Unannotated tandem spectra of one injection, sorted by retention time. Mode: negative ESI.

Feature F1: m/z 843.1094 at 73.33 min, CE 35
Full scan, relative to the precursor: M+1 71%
593.134  100

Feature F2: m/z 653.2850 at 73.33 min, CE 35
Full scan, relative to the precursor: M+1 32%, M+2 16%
222.002  9, 248.983  10, 340.110  25, 368.165  19, 373.144  20, 400.926  7, 402.950  9, 404.122  12, 428.176  53, 490.167  35, 502.489  14, 518.334  22, 543.888  30, 546.500  8, 549.077  11, 552.429  19, 553.416  41, 557.390  7, 559.500  14, 582.290  31, 587.470  37, 589.284  19, 593.395  25, 608.102  94, 610.207  19, 618.321  13, 621.282  27, 622.160  77, 636.488  100, 651.507  32

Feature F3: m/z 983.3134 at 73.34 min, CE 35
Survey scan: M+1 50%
306.116  11, 352.073  12, 447.243  9, 514.798  42, 521.214  63, 621.566  52, 629.089  14, 652.271  59, 653.120  7, 653.733  21, 657.313  21, 658.120  12, 681.474  12, 687.177  8, 707.244  18, 710.501  5, 730.737  46, 731.557  26, 732.333  5, 775.748  18, 788.379  11, 799.635  24, 806.727  19, 821.761  47, 845.413  66, 863.410  46, 902.865  11, 936.304  100, 939.460  21, 951.542  8, 956.909  27, 964.594  24, 967.802  9

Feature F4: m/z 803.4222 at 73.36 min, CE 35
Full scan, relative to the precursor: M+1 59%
340.236  5, 357.287  26, 401.060  92, 445.142  14, 505.103  26, 543.416  17, 625.111  15, 630.442  6, 639.197  12, 659.435  31, 665.263  40, 682.085  12, 713.687  36, 742.120  22, 747.430  7, 757.175  33, 758.835  18, 760.388  12, 770.872  18, 785.263  100, 786.259  7, 788.480  14

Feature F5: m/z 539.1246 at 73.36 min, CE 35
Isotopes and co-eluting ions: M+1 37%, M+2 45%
186.913  23, 198.962  5, 263.258  15, 275.956  34, 287.018  4, 319.372  35, 375.813  23, 380.903  34, 421.307  22, 426.274  12, 427.132  29, 431.110  71, 443.216  6, 453.207  14, 467.293  8, 470.235  23, 476.661  24, 485.438  15, 493.443  9, 495.511  68, 501.237  100, 502.241  17, 503.296  68, 504.112  14, 505.558  17, 509.449  13, 520.309  16

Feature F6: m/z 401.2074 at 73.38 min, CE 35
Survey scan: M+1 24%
205.220  2, 255.284  2, 273.148  2, 274.175  2, 316.266  2, 341.279  2, 357.267  20, 358.409  31, 359.292  100, 385.360  2

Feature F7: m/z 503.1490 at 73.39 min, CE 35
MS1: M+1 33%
251.070  100, 262.742  3, 271.301  3, 295.135  10, 316.996  3, 365.305  5, 402.269  3, 415.175  3, 416.409  2, 456.331  5, 457.099  6, 458.082  3, 459.233  6, 484.683  4, 485.450  7, 488.204  7

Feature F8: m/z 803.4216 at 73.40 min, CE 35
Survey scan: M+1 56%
371.220  4, 401.208  100, 432.162  16, 457.239  7, 525.509  11, 545.337  5, 549.870  35, 551.027  3, 569.386  27, 586.415  9, 621.214  7, 626.235  12, 664.922  33, 683.537  5, 715.747  5, 732.258  19, 756.106  14, 757.192  26, 759.931  11, 769.851  8, 775.400  5, 784.836  4, 785.862  4

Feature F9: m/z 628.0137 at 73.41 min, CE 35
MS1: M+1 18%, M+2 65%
377.061  100

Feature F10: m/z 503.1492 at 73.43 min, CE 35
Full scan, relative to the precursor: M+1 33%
251.139  100, 295.103  11, 339.017  4, 365.261  3, 369.129  4, 382.969  2, 385.231  3, 402.193  3, 413.296  4, 443.444  3, 456.428  6, 457.301  6, 459.234  7, 464.182  2, 484.185  2, 485.273  4, 488.285  7

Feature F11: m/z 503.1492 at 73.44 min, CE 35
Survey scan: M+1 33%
192.001  14, 251.128  100, 252.118  69, 294.954  35, 304.233  6, 324.281  9, 340.133  15, 368.896  6, 372.254  10, 373.446  10, 383.331  11, 384.223  11, 395.166  9, 403.298  17, 407.398  10, 414.161  17, 421.280  13, 423.782  24, 425.053  13, 432.401  13, 441.435  14, 442.454  17, 443.993  10, 452.543  13, 457.859  18, 458.498  17, 460.410  9, 465.941  14, 468.242  42, 470.188  6, 476.247  6, 483.100  7, 485.435  31, 486.055  14, 487.697  12, 489.396  14

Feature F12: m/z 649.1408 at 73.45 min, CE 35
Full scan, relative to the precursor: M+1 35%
353.104  2, 365.206  4, 391.434  2, 477.520  2, 508.698  4, 529.294  2, 558.772  12, 559.547  2, 565.100  7, 588.520  3, 602.767  3, 603.966  5, 605.252  100, 610.338  2, 612.878  2, 614.230  5, 630.918  7, 634.381  2

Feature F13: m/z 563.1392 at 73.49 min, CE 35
239.162  4, 257.003  3, 269.081  100, 293.004  2, 311.107  3, 413.195  2, 431.229  17, 443.383  4, 467.251  3, 544.285  2

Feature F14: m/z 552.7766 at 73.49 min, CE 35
167.207  13, 222.032  15, 245.126  9, 254.042  11, 262.093  12, 283.258  14, 301.000  7, 302.322  31, 311.093  14, 320.122  16, 361.998  11, 383.161  16, 385.697  12, 401.127  26, 404.997  53, 409.390  6, 411.257  10, 424.173  21, 425.102  100, 454.259  28, 456.280  96, 474.394  7, 479.484  8, 485.438  8, 489.021  8, 491.444  11, 493.195  27, 498.228  9, 506.757  55, 512.804  42, 515.917  27, 517.047  23, 520.182  11, 525.181  12, 534.417  18, 535.511  29

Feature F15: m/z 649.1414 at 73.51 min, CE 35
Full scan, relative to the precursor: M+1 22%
272.073  3, 375.357  4, 401.053  2, 455.436  2, 511.320  4, 533.126  5, 535.288  6, 545.254  3, 554.974  2, 556.899  6, 559.310  8, 561.462  3, 563.342  3, 573.257  2, 601.454  3, 602.586  16, 603.579  2, 605.225  100, 618.191  4, 622.768  7, 630.809  6, 631.422  7

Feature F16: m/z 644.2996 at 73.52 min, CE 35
209.870  10, 254.053  23, 272.186  100, 283.098  3, 304.062  6, 306.151  20, 344.983  3, 371.254  28, 374.295  3, 392.331  3, 438.898  4, 465.173  3, 505.543  4, 515.381  5, 548.176  3, 550.297  3, 558.358  2, 598.013  6, 600.232  26, 608.510  2, 629.249  3

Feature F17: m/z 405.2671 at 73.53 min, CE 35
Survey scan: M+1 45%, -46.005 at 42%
341.366  27, 359.232  100, 360.341  3, 361.308  17, 373.270  5, 387.365  10, 388.455  3

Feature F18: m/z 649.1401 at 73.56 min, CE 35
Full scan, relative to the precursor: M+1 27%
327.397  4, 463.371  7, 470.666  3, 499.019  4, 503.508  3, 529.382  3, 535.757  8, 541.259  2, 560.860  4, 576.988  3, 587.000  3, 588.420  4, 596.989  5, 603.435  9, 605.179  100, 607.345  3, 613.338  4, 616.502  4, 617.566  3, 621.540  3, 625.557  5, 631.378  3, 640.896  5

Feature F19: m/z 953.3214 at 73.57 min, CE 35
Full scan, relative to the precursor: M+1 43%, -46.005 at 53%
323.235  6, 339.001  6, 353.223  7, 401.133  18, 489.263  8, 531.522  6, 562.750  7, 597.280  41, 623.211  13, 641.232  6, 651.488  8, 679.370  6, 701.232  13, 745.144  10, 755.620  8, 756.633  24, 757.298  100, 758.863  6, 761.311  11, 771.392  11, 772.351  6, 774.016  7, 777.209  57, 787.487  6, 789.297  12, 801.467  13, 815.396  30, 817.201  7, 823.532  9, 844.540  6, 893.366  6, 905.389  17, 908.523  27, 909.386  32, 934.612  8, 935.355  49

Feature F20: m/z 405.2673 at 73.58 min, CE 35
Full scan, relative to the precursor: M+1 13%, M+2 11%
260.173  2, 301.341  3, 318.331  2, 329.326  6, 341.293  26, 343.350  2, 359.271  100, 361.212  15, 368.971  4, 373.280  6, 387.384  10

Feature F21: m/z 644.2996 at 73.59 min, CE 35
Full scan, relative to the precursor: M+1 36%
210.112  6, 254.120  18, 272.129  100, 304.049  2, 306.142  21, 371.273  22, 514.651  5, 536.766  3, 546.924  8, 598.081  5, 599.734  4, 606.291  2, 608.280  3, 626.195  5

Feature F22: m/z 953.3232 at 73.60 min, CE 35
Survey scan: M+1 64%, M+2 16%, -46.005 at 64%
310.191  7, 319.216  8, 339.237  12, 401.200  13, 531.057  21, 549.264  12, 597.314  23, 624.566  8, 639.117  8, 641.545  7, 678.241  10, 679.445  6, 696.339  7, 710.160  11, 713.308  7, 755.238  16, 756.511  11, 757.366  100, 759.322  11, 771.229  9, 771.854  6, 773.425  7, 774.580  8, 777.347  23, 788.624  14, 789.425  26, 801.322  20, 810.982  9, 815.310  59, 824.689  11, 908.501  17, 909.454  14, 931.313  7, 934.822  15, 935.450  26, 937.550  10

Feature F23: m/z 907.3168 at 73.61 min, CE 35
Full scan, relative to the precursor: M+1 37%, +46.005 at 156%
339.386  4, 462.452  2, 473.230  2, 508.485  3, 520.650  3, 521.421  9, 533.466  3, 535.406  41, 561.248  3, 575.198  10, 576.381  2, 589.378  21, 631.492  2, 680.663  5, 681.447  54, 683.287  9, 695.466  33, 699.319  20, 700.964  3, 711.349  13, 713.206  13, 727.523  2, 731.243  43, 745.325  3, 753.540  4, 755.490  3, 756.973  6, 778.183  5, 819.731  8, 833.408  3, 863.014  10, 871.596  2, 877.461  29, 887.204  10, 888.256  10, 889.286  100

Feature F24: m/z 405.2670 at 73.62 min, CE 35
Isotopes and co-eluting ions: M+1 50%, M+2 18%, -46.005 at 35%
341.369  25, 359.203  100, 361.281  8, 373.331  4, 387.318  11

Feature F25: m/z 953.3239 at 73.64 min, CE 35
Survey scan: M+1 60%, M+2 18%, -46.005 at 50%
357.338  7, 485.272  7, 547.704  6, 574.045  6, 579.354  11, 581.262  13, 583.321  5, 597.273  13, 609.484  7, 622.920  10, 625.128  7, 627.360  5, 641.259  5, 665.275  4, 683.195  6, 713.190  5, 739.108  9, 756.080  17, 757.330  100, 759.238  9, 761.729  6, 771.315  7, 773.258  12, 777.209  47, 789.617  9, 811.266  8, 815.281  14, 833.068  4, 833.669  7, 905.222  7, 905.854  6, 908.632  5, 909.469  5, 917.655  4, 934.685  30, 935.385  22

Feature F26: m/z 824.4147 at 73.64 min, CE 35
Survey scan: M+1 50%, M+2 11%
746.510  7, 780.439  100, 806.417  3

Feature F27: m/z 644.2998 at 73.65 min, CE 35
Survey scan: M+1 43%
183.193  3, 211.083  2, 254.114  15, 272.112  100, 273.190  43, 304.220  2, 306.154  22, 307.380  5, 372.389  12, 383.133  2, 433.675  4, 548.490  5, 551.138  3, 558.303  3, 563.182  2, 573.605  2, 577.098  7, 581.039  17, 582.032  5, 601.388  3, 608.502  3, 609.354  6, 613.512  3, 621.940  4, 627.409  11, 637.242  4

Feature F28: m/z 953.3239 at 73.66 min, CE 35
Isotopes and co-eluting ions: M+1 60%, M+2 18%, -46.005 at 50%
356.985  10, 422.685  8, 529.406  13, 531.161  30, 532.067  8, 548.084  14, 582.168  31, 597.082  9, 597.757  8, 623.448  11, 629.407  10, 652.247  14, 679.527  9, 681.607  20, 696.153  16, 706.313  11, 756.019  14, 757.354  99, 758.333  100, 759.397  10, 760.420  9, 771.976  31, 778.352  74, 790.448  12, 793.939  17, 803.224  12, 812.073  20, 815.464  19, 816.352  49, 881.395  22, 901.413  14, 909.638  11, 920.283  11, 922.484  10, 935.372  17, 936.200  59

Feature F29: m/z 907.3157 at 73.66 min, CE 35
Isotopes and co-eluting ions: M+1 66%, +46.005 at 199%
325.047  2, 397.295  4, 505.475  3, 520.406  2, 521.195  5, 535.429  26, 575.352  4, 589.378  10, 605.136  3, 680.762  3, 681.404  36, 683.466  8, 695.298  26, 699.278  13, 701.393  4, 711.499  15, 713.394  23, 716.911  4, 725.148  3, 731.535  41, 761.771  4, 765.745  2, 847.721  3, 859.588  6, 861.306  9, 863.448  4, 872.756  3, 876.352  2, 877.414  17, 888.779  7, 889.419  100, 890.494  3, 897.719  7

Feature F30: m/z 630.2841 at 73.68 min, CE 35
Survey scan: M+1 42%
254.064  13, 272.141  100, 357.359  30, 378.993  9, 387.286  2, 491.856  3, 511.336  7, 554.437  2, 585.743  4, 598.187  2, 608.525  4, 611.320  6

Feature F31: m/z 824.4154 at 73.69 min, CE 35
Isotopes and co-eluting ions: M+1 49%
705.375  2, 746.446  7, 762.577  3, 780.443  100, 806.297  3

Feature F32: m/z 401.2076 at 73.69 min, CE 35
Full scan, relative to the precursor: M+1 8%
165.196  3, 203.181  6, 232.222  2, 274.160  3, 314.324  3, 355.234  2, 357.275  100, 369.179  4

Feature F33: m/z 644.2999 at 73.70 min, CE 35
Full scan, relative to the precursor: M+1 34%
179.943  4, 210.192  2, 211.190  3, 254.104  27, 255.079  6, 256.914  2, 272.177  100, 273.171  82, 289.228  5, 304.180  4, 306.148  22, 307.229  22, 351.416  4, 372.249  35, 457.498  2, 466.446  2, 468.105  6, 483.703  6, 498.243  6, 525.281  2, 557.562  2, 565.597  4, 573.403  6, 577.474  10, 580.883  19, 599.255  7, 600.222  14, 601.742  8, 606.856  3, 607.773  5, 613.163  3, 616.664  3, 627.426  15

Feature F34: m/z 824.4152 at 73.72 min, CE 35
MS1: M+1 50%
746.476  6, 780.518  100

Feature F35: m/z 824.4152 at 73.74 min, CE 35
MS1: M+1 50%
746.559  4, 747.531  5, 780.484  62, 781.422  100, 806.715  2

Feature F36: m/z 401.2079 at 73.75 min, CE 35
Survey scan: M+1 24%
189.097  2, 203.175  4, 274.219  4, 339.273  3, 355.273  5, 357.300  100, 358.158  2, 369.211  4, 383.197  5

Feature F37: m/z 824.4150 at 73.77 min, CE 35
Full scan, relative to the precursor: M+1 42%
746.488  5, 747.552  6, 762.321  2, 780.462  100, 781.533  72, 806.442  3

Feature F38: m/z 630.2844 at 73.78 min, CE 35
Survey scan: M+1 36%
210.090  11, 254.130  19, 272.085  100, 353.377  5, 357.316  25, 378.904  4, 414.334  4, 449.477  2, 467.114  3, 536.307  3, 556.455  3, 564.467  3, 566.537  3, 585.156  4, 586.326  3, 594.429  4, 612.185  4

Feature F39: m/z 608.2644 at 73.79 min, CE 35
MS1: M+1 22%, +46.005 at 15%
272.233  24, 335.078  41, 392.478  10, 406.201  33, 422.325  18, 433.374  32, 465.344  15, 474.191  41, 478.993  35, 483.952  20, 489.128  23, 511.577  11, 512.245  52, 528.574  17, 529.280  35, 532.246  33, 536.516  22, 540.347  10, 548.282  18, 555.893  27, 558.443  11, 562.485  23, 564.407  58, 571.941  100, 576.288  91, 577.325  9, 591.217  16

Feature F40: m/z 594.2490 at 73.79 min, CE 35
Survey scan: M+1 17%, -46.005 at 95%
421.427  3, 464.992  3, 510.235  18, 531.321  4, 542.435  6, 544.173  49, 550.167  8, 562.203  13, 562.948  6, 576.150  100

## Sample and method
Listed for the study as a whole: Petroselinum crispum, blank sample
MS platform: LTQ-FT (Thermo Fisher Scientific)
Run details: tissue: root; cultivar: Paramount; organism: Petroselinum crispum; treatment: cultivation shelf grown
Project: LC-MS analysis of parsley
